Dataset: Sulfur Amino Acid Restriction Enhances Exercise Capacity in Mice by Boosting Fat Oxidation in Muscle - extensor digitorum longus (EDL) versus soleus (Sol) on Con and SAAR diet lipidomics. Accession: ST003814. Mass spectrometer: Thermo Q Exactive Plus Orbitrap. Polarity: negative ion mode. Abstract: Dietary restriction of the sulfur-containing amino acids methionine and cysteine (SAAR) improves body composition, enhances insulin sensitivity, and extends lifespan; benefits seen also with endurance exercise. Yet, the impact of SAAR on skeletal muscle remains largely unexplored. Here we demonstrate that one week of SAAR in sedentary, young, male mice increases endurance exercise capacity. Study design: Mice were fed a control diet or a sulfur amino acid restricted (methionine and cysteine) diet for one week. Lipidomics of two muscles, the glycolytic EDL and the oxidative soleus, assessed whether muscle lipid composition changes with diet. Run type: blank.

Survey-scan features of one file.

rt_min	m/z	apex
20.62	698.604	5.1e4
20.62	295.155	4.8e4
20.62	414.158	4.5e4
20.62	257.176	4.3e4
20.64	429.213	5.3e4
20.64	319.817	5.2e4
20.64	743.985	5.0e4
20.64	325.311	5.0e4
20.67	396.393	5.3e4
20.67	314.168	4.4e4
20.67	202.940	3.8e4
20.69	261.813	6.2e4
20.69	726.672	5.0e4
20.69	453.395	4.9e4
20.69	497.215	4.5e4
20.71	761.933	4.4e4
20.74	827.598	5.8e4
20.74	709.646	5.6e4
20.74	449.239	4.4e4
20.74	660.917	4.3e4
20.76	473.239	5.1e4
20.78	223.134	5.3e4
20.81	271.155	5.8e4
20.83	832.559	4.3e4
20.85	475.000	4.9e4
20.85	203.108	4.5e4
